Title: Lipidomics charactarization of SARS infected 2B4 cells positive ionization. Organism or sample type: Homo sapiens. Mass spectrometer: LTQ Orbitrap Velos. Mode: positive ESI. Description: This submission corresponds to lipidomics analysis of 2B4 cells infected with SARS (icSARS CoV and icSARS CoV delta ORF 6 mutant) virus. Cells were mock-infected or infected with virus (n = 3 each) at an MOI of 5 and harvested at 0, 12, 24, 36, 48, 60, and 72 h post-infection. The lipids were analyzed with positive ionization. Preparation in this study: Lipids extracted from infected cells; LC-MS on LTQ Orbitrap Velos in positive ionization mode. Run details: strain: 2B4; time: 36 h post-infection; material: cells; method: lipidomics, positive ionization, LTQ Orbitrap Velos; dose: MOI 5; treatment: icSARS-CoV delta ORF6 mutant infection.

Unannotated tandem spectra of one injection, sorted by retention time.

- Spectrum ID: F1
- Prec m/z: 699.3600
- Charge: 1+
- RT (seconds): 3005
# m/z,INTENSITY
305.3466,14
307.2848,7
323.2992,84
324.3045,35
325.2977,48
339.9800,13
341.0107,7
341.9991,20
681.8737,40
682.4785,100

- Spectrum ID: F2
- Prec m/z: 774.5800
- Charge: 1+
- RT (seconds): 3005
# m/z,INTENSITY
184.0208,100
184.9785,13
185.9997,3
385.2537,3
390.2764,10
632.5930,3
633.6056,25
651.5888,2
731.5279,29

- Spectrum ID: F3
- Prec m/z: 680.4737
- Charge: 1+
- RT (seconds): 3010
# m/z,INTENSITY
184.0772,8
311.2485,64
369.4230,10
500.3593,7
539.6056,10
568.4380,14
623.4564,21
624.4397,100
662.5078,43
663.4769,29

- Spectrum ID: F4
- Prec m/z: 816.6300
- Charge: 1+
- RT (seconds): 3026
# m/z,INTENSITY
184.0272,100
185.0267,21
185.9981,6
432.3294,4
631.6290,10
757.5618,7

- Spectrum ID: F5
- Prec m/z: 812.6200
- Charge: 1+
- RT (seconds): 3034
# m/z,INTENSITY
184.0168,100
185.0194,10
627.5679,90
628.5778,7
629.5720,4
751.5369,3
752.5750,38
753.5471,23
793.7028,4
794.6959,10

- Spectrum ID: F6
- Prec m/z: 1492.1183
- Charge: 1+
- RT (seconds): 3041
# m/z,INTENSITY
605.6066,17
720.7233,11
732.5486,50
734.6315,10
746.6060,100
760.7023,70
772.7200,17
774.5851,13
929.7607,13
1433.1875,9

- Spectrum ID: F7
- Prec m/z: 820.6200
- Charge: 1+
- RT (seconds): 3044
# m/z,INTENSITY
184.0186,100
184.9120,4
552.3479,6
635.6743,2
679.5894,96
760.5721,5
761.5897,12

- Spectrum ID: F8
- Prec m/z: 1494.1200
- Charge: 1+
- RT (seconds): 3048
# m/z,INTENSITY
706.6946,31
732.5922,34
733.6520,25
734.6411,100
746.6324,29
747.6919,34
748.6536,40
760.5830,96
762.6411,42
788.7194,39

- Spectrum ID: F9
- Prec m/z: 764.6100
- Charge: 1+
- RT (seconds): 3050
# m/z,INTENSITY
184.0054,100
185.0115,30
186.0241,14
378.2618,17
387.3189,7
404.2748,3
579.5709,4
623.5352,24
746.6056,4

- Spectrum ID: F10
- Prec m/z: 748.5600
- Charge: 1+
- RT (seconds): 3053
# m/z,INTENSITY
184.0285,13
185.0034,3
364.2515,6
385.2596,2
605.6001,9
606.6346,14
607.5758,100
608.3439,3

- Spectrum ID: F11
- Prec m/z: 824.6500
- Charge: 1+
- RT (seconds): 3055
# m/z,INTENSITY
184.0074,100
184.9900,11
185.9906,3
625.5437,2
639.5884,2
681.6038,5
682.6490,10
683.6183,69
765.6179,4
807.5001,2

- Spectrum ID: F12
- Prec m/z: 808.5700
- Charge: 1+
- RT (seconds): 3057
# m/z,INTENSITY
184.0291,100
625.5870,8
628.6611,9
639.6802,6
646.7426,4
667.6189,15
748.6111,4
749.5703,51
750.5417,3
790.6219,5

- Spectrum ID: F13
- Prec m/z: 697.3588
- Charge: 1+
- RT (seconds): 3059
# m/z,INTENSITY
305.2990,17
323.3160,100
340.0226,22
680.3299,84

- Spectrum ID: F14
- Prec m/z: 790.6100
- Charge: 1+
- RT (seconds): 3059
# m/z,INTENSITY
184.0199,100
185.0095,25
186.0029,9
406.2885,3
605.5909,21
649.5496,7
790.5994,4

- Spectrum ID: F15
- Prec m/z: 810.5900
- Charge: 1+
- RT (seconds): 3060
# m/z,INTENSITY
184.0020,61
625.5666,7
627.5742,17
655.5997,5
669.6226,5
750.6073,8
751.5577,100
752.5605,4

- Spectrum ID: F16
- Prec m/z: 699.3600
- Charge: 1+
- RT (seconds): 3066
# m/z,INTENSITY
305.2497,8
323.3204,67
324.3457,21
325.3740,35
340.0273,7
341.0467,7
342.0973,16
519.6578,6
537.7863,2
682.3411,100

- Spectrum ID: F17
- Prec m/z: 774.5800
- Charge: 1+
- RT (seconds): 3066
# m/z,INTENSITY
184.0336,100
184.9975,8
186.0392,2
385.2508,4
390.2860,11
605.6444,3
632.6113,3
633.6152,23
731.5361,13
756.6005,3

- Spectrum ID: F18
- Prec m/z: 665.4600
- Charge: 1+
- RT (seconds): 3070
# m/z,INTENSITY
552.3792,5
553.3447,12
608.4819,23
609.4121,100
610.0774,3

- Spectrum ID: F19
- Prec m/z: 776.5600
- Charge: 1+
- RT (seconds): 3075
# m/z,INTENSITY
184.0335,23
184.9988,3
385.2988,35
387.3115,4
390.3161,9
392.3226,100
591.6161,7
635.6024,6
733.5845,15
758.6317,16

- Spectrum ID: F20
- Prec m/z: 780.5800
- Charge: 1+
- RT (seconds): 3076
# m/z,INTENSITY
364.2747,59
390.2954,31
391.3391,13
392.2999,30
393.3210,35
394.3219,18
417.3387,34
418.3065,15
639.6123,100
762.6114,27

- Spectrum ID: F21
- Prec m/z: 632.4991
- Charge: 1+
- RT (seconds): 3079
# m/z,INTENSITY
265.2350,16
293.2972,16
341.2655,12
447.1784,31
503.2682,100
558.8219,15
559.4493,37
577.4210,36
614.7524,32
615.4877,57

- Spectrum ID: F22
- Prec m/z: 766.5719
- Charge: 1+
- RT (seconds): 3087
# m/z,INTENSITY
184.0386,35
361.2634,24
378.2565,11
389.3118,5
392.2908,4
406.2952,100
526.3522,3
625.5517,99
707.5451,14
748.5928,16

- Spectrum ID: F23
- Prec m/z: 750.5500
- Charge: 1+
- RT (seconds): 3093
# m/z,INTENSITY
184.0040,10
359.2374,11
361.2440,16
364.2378,100
365.2558,6
387.2795,46
390.2646,66
392.2600,45
609.5564,17
732.5329,30

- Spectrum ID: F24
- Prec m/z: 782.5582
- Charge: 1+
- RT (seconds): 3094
# m/z,INTENSITY
183.9818,56
364.2281,3
365.2420,4
392.2621,3
393.2781,3
599.5273,15
627.5591,12
641.5960,24
723.5145,100
764.6093,4

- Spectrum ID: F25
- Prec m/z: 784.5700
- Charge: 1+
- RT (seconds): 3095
# m/z,INTENSITY
184.0057,100
184.9826,4
309.2400,2
599.5379,2
600.5426,4
601.5451,5
629.6575,4
643.6058,26
724.5549,27
725.5422,34

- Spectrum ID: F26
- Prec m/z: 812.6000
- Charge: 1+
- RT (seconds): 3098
# m/z,INTENSITY
183.9999,70
184.9858,5
207.9536,3
605.5625,3
627.5529,100
628.5738,4
725.4973,3
752.5604,26
753.5426,13
794.6797,3

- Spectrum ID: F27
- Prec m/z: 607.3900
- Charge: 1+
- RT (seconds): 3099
# m/z,INTENSITY
265.2549,4
266.2519,3
495.3261,11
551.3627,100
552.0728,5

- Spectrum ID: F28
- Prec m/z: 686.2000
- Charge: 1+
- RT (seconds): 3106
# m/z,INTENSITY
340.9867,8
341.9905,5
342.9922,10
355.0490,9
356.0250,7
357.0384,14
429.0907,43
430.0921,34
431.0778,100
447.0906,3

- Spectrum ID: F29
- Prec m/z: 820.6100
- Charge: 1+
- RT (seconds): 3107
# m/z,INTENSITY
184.0294,100
549.5677,3
552.3747,5
635.6050,4
678.6326,3
679.6243,28
760.5778,6
761.6074,27
776.5530,2
777.6151,4

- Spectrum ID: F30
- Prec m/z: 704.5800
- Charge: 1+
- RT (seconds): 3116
# m/z,INTENSITY
184.0203,100
184.9971,13
340.2780,8
341.2846,5
364.2394,18
365.2525,32
366.2608,18
563.5483,18
648.4876,10
686.5902,21

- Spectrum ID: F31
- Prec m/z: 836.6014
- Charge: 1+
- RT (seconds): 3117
# m/z,INTENSITY
184.0165,41
651.5668,100
652.4866,3
653.5686,4
776.6324,13
777.5955,25
778.5880,2

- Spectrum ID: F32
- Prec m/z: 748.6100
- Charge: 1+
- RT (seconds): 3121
# m/z,INTENSITY
184.0304,100
185.0094,21
186.0146,8
364.2530,34
385.2401,13
390.2686,3
605.5779,4
606.6126,6
607.5748,39
730.5497,7

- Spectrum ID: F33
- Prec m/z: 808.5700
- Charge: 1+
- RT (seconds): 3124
# m/z,INTENSITY
184.0375,100
418.3640,7
419.3583,11
420.3345,6
625.5604,13
628.6978,5
639.6030,13
667.6510,17
749.5770,75
790.7219,5

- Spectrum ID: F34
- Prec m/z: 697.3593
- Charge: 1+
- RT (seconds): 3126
# m/z,INTENSITY
305.2824,16
323.2871,100
340.0000,21
599.6713,2
641.4874,18
679.7101,16
680.3797,75

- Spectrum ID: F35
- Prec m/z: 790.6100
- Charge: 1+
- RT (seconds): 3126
# m/z,INTENSITY
184.0005,64
184.9954,15
186.0116,5
406.3038,2
605.5673,100
606.2115,3
649.5479,15
731.5829,2
747.5728,3

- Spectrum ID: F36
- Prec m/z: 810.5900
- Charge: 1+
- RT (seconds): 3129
# m/z,INTENSITY
184.0266,87
184.9823,3
625.5550,11
627.5677,18
648.5772,3
655.5803,9
669.6213,13
750.5790,12
751.5548,100
752.5554,4

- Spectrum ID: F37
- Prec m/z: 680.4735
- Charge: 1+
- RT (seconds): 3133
# m/z,INTENSITY
184.0679,4
567.3373,4
568.3160,6
622.5394,3
623.4507,25
624.4523,100
625.3236,3
662.5599,19
663.5327,9
672.1396,3

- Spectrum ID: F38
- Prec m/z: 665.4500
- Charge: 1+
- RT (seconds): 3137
# m/z,INTENSITY
385.1438,8
439.1980,11
440.2032,35
441.2060,39
495.2621,14
496.2653,74
497.2681,100
552.3279,35
553.3306,83
609.3915,19

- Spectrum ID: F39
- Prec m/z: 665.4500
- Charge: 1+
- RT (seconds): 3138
# m/z,INTENSITY
552.3702,5
553.3766,12
608.4767,21
609.4240,100
610.1689,5

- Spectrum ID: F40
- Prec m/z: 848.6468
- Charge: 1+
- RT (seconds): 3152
# m/z,INTENSITY
184.0349,92
526.3942,3
538.4614,2
577.6042,3
663.7607,6
707.6337,100
708.5920,2
747.5696,4
788.5886,11
789.6602,6

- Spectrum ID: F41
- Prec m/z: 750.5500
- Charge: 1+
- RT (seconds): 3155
# m/z,INTENSITY
184.0024,9
359.2482,11
361.2437,18
364.2341,100
365.2194,7
387.2726,47
390.2648,71
392.2775,41
609.5580,16
732.5536,33

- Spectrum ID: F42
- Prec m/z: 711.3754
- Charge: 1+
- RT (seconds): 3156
# m/z,INTENSITY
319.2946,19
337.2851,100
339.9660,20
564.5589,3
655.6165,8
693.7374,13
694.3629,62
695.0552,2

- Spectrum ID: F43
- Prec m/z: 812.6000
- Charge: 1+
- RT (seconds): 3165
# m/z,INTENSITY
184.0061,48
185.0037,3
207.9331,3
605.6322,2
627.5510,100
628.4559,3
671.6077,7
725.5121,3
752.5747,15
753.5394,14

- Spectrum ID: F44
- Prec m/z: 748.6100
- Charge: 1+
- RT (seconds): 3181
# m/z,INTENSITY
184.0330,100
185.0161,15
186.0204,5
364.2557,19
385.2804,7
607.6045,13
730.5502,4

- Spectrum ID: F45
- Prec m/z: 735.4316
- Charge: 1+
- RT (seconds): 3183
# m/z,INTENSITY
184.0296,100
185.0301,22
186.0278,6
322.0001,9
361.3920,6
362.3892,14
379.3886,16
380.3832,40
611.5771,6
719.4408,25

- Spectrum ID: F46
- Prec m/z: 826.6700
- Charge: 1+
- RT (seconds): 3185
# m/z,INTENSITY
184.0062,46
185.0029,7
627.5765,100
641.6769,4
646.6564,5
685.6555,17
767.5637,12
783.5848,19
784.5753,7
808.7021,28

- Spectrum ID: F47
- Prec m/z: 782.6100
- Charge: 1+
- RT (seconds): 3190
# m/z,INTENSITY
183.9847,19
390.2791,6
392.2769,6
393.2795,9
394.2795,4
599.5270,6
641.5815,100
642.3061,3
723.5210,32
764.5905,3

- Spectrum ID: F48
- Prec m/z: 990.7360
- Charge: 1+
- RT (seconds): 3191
# m/z,INTENSITY
408.3464,6
666.6591,100
689.9034,13
717.8944,6
761.6925,8
807.9228,10
828.6797,20
955.5552,14
972.8010,41
973.7362,26

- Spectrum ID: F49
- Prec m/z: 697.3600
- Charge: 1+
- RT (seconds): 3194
# m/z,INTENSITY
305.3022,19
323.2937,100
340.0129,25
573.5991,3
585.4564,7
641.4762,75
642.1649,4
678.3981,3
679.7060,20
680.3710,81

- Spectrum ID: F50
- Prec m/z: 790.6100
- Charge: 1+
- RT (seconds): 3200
# m/z,INTENSITY
184.0282,35
185.0361,9
186.0292,3
605.5869,100
649.6221,11

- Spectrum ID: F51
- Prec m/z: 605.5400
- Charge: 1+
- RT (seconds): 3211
# m/z,INTENSITY
247.2291,19
249.2570,8
265.2043,100
266.1904,21
267.2166,39
321.2544,19
341.3535,11
531.5359,22
549.4269,9
587.6393,11

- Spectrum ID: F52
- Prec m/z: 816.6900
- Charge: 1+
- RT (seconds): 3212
# m/z,INTENSITY
184.0250,100
185.0230,26
186.0160,16
631.6259,17
757.5585,9
773.5428,2
797.7471,6
798.7266,21

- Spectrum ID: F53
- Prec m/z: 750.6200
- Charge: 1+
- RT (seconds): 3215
# m/z,INTENSITY
184.0138,100
185.0099,32
186.0175,12
361.2788,8
364.2373,48
387.2706,21
390.2475,33
392.2618,17
609.5664,7
732.5582,16

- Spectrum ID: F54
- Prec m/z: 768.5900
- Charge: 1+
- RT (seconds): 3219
# m/z,INTENSITY
184.0172,21
377.2902,3
392.2821,10
406.3242,3
627.5513,100
628.3431,3
709.5532,13
725.5394,3
750.5739,2

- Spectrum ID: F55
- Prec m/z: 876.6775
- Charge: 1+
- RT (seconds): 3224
# m/z,INTENSITY
184.0197,100
184.8688,3
577.5305,12
603.7219,7
691.7872,7
693.5804,3
735.6730,41
745.7214,4
858.6773,2
859.8149,6

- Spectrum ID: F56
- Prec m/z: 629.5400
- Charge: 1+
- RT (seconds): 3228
# m/z,INTENSITY
295.2175,17
313.2336,55
341.2971,51
342.2921,23
343.2883,14
345.2813,14
387.2974,75
389.3248,84
611.5869,100
612.6270,20

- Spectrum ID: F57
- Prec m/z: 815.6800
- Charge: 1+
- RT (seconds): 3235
# m/z,INTENSITY
184.0429,100
185.0307,23
186.0244,7
630.5941,4
796.7319,6
797.7221,24

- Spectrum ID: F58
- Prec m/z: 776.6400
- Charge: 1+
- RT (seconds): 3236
# m/z,INTENSITY
184.0261,100
185.0118,27
186.0255,10
385.2698,11
390.2750,5
392.2751,32
591.5704,3
652.6437,16
733.5540,2
758.5738,7

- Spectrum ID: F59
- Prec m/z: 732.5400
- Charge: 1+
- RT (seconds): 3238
# m/z,INTENSITY
184.0604,71
339.2850,4
340.2819,7
341.2874,4
365.2608,3
392.3068,17
393.3011,29
394.2893,18
591.5659,100
714.5872,9

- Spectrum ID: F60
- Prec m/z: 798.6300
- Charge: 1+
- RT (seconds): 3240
# m/z,INTENSITY
183.9998,100
184.9891,6
460.2327,2
613.5932,4
636.6329,5
657.6054,47
737.5621,3
738.6030,33
739.5623,39
755.5018,6

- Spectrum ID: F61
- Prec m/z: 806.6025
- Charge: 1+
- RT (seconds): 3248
# m/z,INTENSITY
184.0259,7
361.2851,3
387.2794,35
392.2928,3
420.3384,100
446.3655,14
665.6317,10
788.6223,16

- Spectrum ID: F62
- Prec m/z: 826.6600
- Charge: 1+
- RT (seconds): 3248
# m/z,INTENSITY
184.0280,100
185.0304,10
627.5611,50
641.5965,2
685.6540,7
767.5891,4
808.7263,3

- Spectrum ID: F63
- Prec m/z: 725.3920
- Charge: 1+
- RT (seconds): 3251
# m/z,INTENSITY
333.3366,23
339.9800,18
351.3326,100
361.2551,13
362.2606,14
364.2477,50
365.2547,36
666.5260,12
707.7592,26
708.4033,44

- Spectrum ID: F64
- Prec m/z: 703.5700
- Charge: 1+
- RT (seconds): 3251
# m/z,INTENSITY
184.0089,100
339.2853,8
340.2782,11
364.2638,42
365.2558,36
685.6146,25

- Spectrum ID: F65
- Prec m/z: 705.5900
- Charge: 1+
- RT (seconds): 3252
# m/z,INTENSITY
184.0186,100
184.9939,4
313.2632,4
314.2352,3
364.2837,4
365.2474,5
392.2877,16
393.2946,15
564.5479,2
687.6114,13

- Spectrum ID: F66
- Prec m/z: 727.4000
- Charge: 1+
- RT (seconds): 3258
# m/z,INTENSITY
333.3162,21
335.3288,11
339.9906,10
342.0046,12
351.3290,73
352.3490,30
353.3406,46
364.2786,11
668.6510,14
710.2537,100

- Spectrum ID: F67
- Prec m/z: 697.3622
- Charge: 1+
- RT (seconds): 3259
# m/z,INTENSITY
305.2915,15
311.3626,2
323.3004,94
339.9912,21
473.2997,2
573.6096,3
641.4755,21
678.8162,4
680.1990,100
680.9520,2

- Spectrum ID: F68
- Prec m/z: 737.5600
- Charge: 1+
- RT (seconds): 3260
# m/z,INTENSITY
184.0280,33
185.0169,14
185.9847,13
263.2697,9
591.6000,94
613.5771,100
614.6019,8
702.6740,8
719.5705,9
720.5550,13

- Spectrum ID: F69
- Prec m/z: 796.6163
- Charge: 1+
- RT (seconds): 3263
# m/z,INTENSITY
184.0097,97
184.9863,4
613.6149,4
615.6305,2
616.6376,2
655.6122,64
736.6303,8
737.5955,100
738.7267,3
753.5949,3

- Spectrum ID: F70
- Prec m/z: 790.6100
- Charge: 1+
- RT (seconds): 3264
# m/z,INTENSITY
184.0243,38
185.0076,8
186.0579,4
605.5750,100
649.6174,11
747.5859,3

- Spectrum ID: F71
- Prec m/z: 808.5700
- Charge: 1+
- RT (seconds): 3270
# m/z,INTENSITY
184.0212,27
421.3423,6
446.3565,11
616.6299,6
628.6492,100
630.6703,11
646.6647,41
667.6330,90
749.5610,25
790.7228,6

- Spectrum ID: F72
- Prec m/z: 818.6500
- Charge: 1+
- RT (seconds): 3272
# m/z,INTENSITY
184.0378,100
185.0155,20
186.0398,6
385.2882,2
434.3676,10
633.6223,19
677.5925,5
759.5898,13
775.5872,4
800.7650,5

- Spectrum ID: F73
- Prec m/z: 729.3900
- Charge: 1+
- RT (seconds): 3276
# m/z,INTENSITY
339.2771,22
352.3546,49
353.3450,85
390.2537,100
391.2764,92
392.2583,56
393.3640,65
670.5547,24
711.8073,76
712.4539,81

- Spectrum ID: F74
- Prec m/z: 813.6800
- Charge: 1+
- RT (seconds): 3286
# m/z,INTENSITY
184.0178,100
628.5738,12
795.7137,24

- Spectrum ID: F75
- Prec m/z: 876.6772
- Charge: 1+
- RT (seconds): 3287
# m/z,INTENSITY
184.0145,98
184.8356,3
577.5591,16
592.5446,3
603.6063,6
605.6326,2
691.6964,7
735.6697,100
745.7609,3
859.7607,3

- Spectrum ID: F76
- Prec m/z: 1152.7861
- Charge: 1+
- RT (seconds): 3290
# m/z,INTENSITY
630.6348,4
648.6547,28
666.6485,8
810.6765,4
972.8240,12
990.7311,3
1087.8048,3
1098.9331,3
1100.9685,3
1134.7963,100

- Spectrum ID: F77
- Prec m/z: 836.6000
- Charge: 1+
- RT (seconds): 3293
# m/z,INTENSITY
184.0005,26
651.5729,100
652.6717,3
653.6153,4
656.6697,4
674.6644,2
695.6530,9
776.6423,59
777.6302,54
778.6414,28

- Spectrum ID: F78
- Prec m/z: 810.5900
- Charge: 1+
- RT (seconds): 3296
# m/z,INTENSITY
184.0216,55
625.5688,10
627.5827,12
629.6573,6
630.6616,8
648.6837,4
669.6348,13
750.6010,57
751.6007,100
792.7092,7

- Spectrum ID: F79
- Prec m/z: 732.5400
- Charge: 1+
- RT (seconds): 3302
# m/z,INTENSITY
184.0344,100
340.2757,2
392.2773,7
393.2792,11
394.2766,7
591.5862,25
714.5099,5

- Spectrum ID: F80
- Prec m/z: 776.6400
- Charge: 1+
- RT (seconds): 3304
# m/z,INTENSITY
184.0198,100
185.0006,27
186.0234,9
385.2824,31
390.2680,13
392.2863,82
591.5804,14
635.6368,66
652.6417,11
758.5984,16

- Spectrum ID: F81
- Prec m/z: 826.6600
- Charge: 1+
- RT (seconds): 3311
# m/z,INTENSITY
184.0278,29
627.5871,37
683.6472,3
684.6787,7
685.6495,100
686.5303,2
767.5700,3

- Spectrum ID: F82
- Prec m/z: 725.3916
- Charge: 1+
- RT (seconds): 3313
# m/z,INTENSITY
333.3190,22
339.9924,18
351.3433,100
361.2691,2
362.3234,3
364.3267,8
365.2926,7
666.5025,2
708.2667,64

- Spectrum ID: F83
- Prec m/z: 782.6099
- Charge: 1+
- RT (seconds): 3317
# m/z,INTENSITY
95.0850,4
146.9807,10
184.0721,100
294.3133,3
363.2867,18
391.3180,21
392.2895,5
420.3205,4
577.5153,4
599.4969,6

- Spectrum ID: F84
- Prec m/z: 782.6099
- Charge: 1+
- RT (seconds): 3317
# m/z,INTENSITY
184.0048,28
363.2667,22
391.3302,37
392.2808,100
420.3043,92
599.5203,12
602.6151,8
641.6189,29
723.5339,69
764.6243,26

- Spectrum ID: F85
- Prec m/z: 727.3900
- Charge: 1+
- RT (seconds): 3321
# m/z,INTENSITY
333.3586,11
339.9878,8
342.0076,11
351.3206,65
352.3087,28
353.3221,37
364.3311,34
365.2281,24
668.5250,58
710.1749,100

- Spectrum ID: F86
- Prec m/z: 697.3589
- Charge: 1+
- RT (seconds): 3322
# m/z,INTENSITY
305.2899,17
323.2902,100
340.0013,23
573.5949,7
599.5555,5
623.5711,4
641.4891,23
678.8153,7
679.7587,42
680.4138,71

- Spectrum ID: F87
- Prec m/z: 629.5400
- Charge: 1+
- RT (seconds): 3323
# m/z,INTENSITY
264.2288,11
271.2454,16
289.2442,12
341.3109,100
342.3121,42
343.2923,22
345.2812,43
610.6792,13
611.6353,31
612.7101,12

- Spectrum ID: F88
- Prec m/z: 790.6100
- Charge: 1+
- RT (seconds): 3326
# m/z,INTENSITY
183.9766,62
184.9957,8
186.0013,2
605.5624,100
606.2083,3
649.5254,12
731.5063,3
747.4912,3

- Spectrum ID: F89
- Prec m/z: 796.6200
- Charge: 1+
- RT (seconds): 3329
# m/z,INTENSITY
183.9917,40
264.1944,3
604.5887,6
616.6078,100
618.6259,10
634.6149,46
655.5532,27
736.6279,3
737.5590,24
753.5466,3

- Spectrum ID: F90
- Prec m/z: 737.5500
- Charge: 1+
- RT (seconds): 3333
# m/z,INTENSITY
184.0241,72
184.9905,20
263.2370,23
591.6575,74
613.5735,100
614.6702,25
702.5663,22
719.6851,13
720.6047,18
737.5493,70

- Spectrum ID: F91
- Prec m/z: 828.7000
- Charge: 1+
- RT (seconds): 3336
# m/z,INTENSITY
184.0067,100
185.0158,15
629.5574,25
643.6207,4
666.6752,60
686.8311,3
687.6706,21
769.6586,6
785.5848,5
810.7358,26

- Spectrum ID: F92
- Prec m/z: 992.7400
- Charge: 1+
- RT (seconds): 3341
# m/z,INTENSITY
390.3634,14
631.6335,26
792.4168,26
810.6833,14
856.6534,59
857.6114,17
907.6658,35
932.5776,16
974.8687,49
975.8076,100

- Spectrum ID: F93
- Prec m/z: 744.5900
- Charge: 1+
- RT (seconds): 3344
# m/z,INTENSITY
184.0155,88
339.2607,3
378.2590,6
392.2795,8
406.2946,14
420.3295,4
504.3773,7
603.5526,100
604.2454,3
726.6180,5

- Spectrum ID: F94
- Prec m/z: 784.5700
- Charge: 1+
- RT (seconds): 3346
# m/z,INTENSITY
184.0160,100
392.3131,7
393.3148,9
421.4073,6
422.3513,5
601.5364,6
643.6386,60
724.5175,18
725.5365,44
766.6686,10

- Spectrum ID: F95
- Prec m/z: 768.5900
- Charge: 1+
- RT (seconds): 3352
# m/z,INTENSITY
184.0378,24
627.5629,100
628.2216,5
709.5497,14
725.5551,3

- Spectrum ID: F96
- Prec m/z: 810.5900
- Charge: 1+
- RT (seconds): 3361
# m/z,INTENSITY
184.0158,65
421.3333,16
625.5560,18
627.5858,14
630.6593,65
648.6776,32
669.6577,38
750.6216,20
751.5813,100
792.7392,12

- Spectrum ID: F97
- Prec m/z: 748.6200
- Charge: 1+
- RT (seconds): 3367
# m/z,INTENSITY
184.0163,100
184.9963,5
364.2383,16
385.2341,6
607.5856,15
730.5202,3

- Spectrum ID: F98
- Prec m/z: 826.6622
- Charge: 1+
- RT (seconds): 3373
# m/z,INTENSITY
183.9857,98
185.0033,4
627.5544,100
641.6122,5
684.6127,5
685.6216,71
725.5086,3
766.7071,3
767.5470,8
768.5447,4

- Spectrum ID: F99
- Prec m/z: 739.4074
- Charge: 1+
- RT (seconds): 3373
# m/z,INTENSITY
265.2678,5
339.9644,19
347.3226,25
365.3430,100
378.2810,7
379.2437,5
598.5761,5
603.6760,6
721.7778,15
722.4216,44

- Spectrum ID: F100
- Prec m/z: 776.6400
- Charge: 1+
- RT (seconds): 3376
# m/z,INTENSITY
183.9921,100
184.9895,25
185.9982,8
385.2501,27
390.2616,15
392.2648,80
591.5503,15
635.6056,12
652.6248,8
758.5683,16
